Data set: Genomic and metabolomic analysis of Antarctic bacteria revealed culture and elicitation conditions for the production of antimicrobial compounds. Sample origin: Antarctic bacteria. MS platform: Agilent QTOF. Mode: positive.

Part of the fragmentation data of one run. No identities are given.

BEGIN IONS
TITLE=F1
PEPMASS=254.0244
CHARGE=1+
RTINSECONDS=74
101.0208 14
123.0826 54
132.0766 10
168.9595 10
183.0864 9
184.0608 41
194.0489 17
195.1021 28
211.0766 100
219.1365 36
223.0909 34
228.0617 19
237.0829 35
238.0478 20
END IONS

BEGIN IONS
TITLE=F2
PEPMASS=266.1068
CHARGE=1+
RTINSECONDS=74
57.0630 6
94.9698 5
125.0255 5
144.0745 8
165.1518 7
179.0353 12
182.0411 100
183.0443 12
219.0797 5
223.0756 10
231.0674 14
248.0897 45
249.0931 10
250.0871 6
END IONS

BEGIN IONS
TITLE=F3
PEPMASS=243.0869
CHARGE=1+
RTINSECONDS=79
70.0585 100
91.0433 17
109.0514 12
120.0724 71
144.0944 13
172.0754 79
197.1164 39
198.0556 95
199.0616 20
200.0695 30
216.0685 15
216.1451 15
225.1386 19
225.9845 19
END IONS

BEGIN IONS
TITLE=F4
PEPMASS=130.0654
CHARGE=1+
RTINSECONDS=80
58.0577 53
59.0657 18
60.0728 10
71.0030 7
73.0202 11
77.0313 99
78.0243 10
78.0330 9
79.0450 20
102.0378 13
103.0459 100
104.0443 8
105.0507 12
116.0450 6
END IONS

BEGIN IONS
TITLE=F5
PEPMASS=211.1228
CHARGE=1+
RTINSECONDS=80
86.0874 100
97.0180 86
105.0641 41
140.1348 66
151.0055 56
169.0848 78
171.0695 87
183.0761 72
183.1421 74
183.9996 77
185.0836 52
185.1592 76
185.9271 34
194.0834 81
END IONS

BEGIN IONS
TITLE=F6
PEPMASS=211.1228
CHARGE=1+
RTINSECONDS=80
69.0224 35
86.0880 38
96.0621 40
105.0610 100
109.0192 30
122.9948 31
127.0409 49
131.0395 27
155.0657 42
170.0515 31
182.0733 91
183.0767 40
186.0782 32
194.0832 39
END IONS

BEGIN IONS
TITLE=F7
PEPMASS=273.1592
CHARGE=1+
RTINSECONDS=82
77.0274 4
121.0527 9
122.0697 10
188.0448 11
203.0661 100
204.0665 12
217.0817 12
228.0453 6
229.0481 5
231.1244 4
245.0883 8
247.1006 4
248.0896 8
257.0675 5
END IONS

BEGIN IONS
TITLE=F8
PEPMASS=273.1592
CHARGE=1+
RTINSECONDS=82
93.0562 21
131.0450 21
131.0725 17
132.0516 24
145.0630 21
148.1068 20
160.0483 67
161.0540 21
173.0591 18
175.0758 18
188.0412 100
203.0656 53
214.0587 28
217.0834 18
END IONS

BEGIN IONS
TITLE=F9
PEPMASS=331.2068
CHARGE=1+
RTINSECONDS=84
112.0377 35
115.0588 52
130.0520 49
184.0802 40
192.1421 29
205.0337 24
221.0825 37
237.1266 30
254.0589 37
260.1079 28
288.0513 26
314.1259 44
315.0913 25
316.0919 100
END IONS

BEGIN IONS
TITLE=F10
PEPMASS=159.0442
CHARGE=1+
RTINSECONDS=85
77.0297 11
100.1022 14
102.0293 10
103.0456 40
116.0373 11
117.0379 10
119.0746 11
131.0121 16
131.0389 100
132.0429 7
132.0677 9
133.0173 6
133.0495 5
141.0540 5
END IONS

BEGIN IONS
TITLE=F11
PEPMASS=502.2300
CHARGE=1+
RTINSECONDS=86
128.0318 60
169.0705 24
197.9984 47
295.6805 37
305.1256 47
373.1648 62
412.8968 47
454.9671 65
471.1489 100
479.3492 42
479.4023 53
484.1157 24
486.2126 21
488.1695 23
END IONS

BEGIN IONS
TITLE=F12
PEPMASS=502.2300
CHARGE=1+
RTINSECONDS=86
140.0544 47
230.0848 45
237.0499 59
262.0876 49
311.1358 73
316.0962 55
335.0286 100
377.1707 37
390.0798 35
468.0692 40
471.2397 67
473.1928 56
485.1220 61
485.1469 47
END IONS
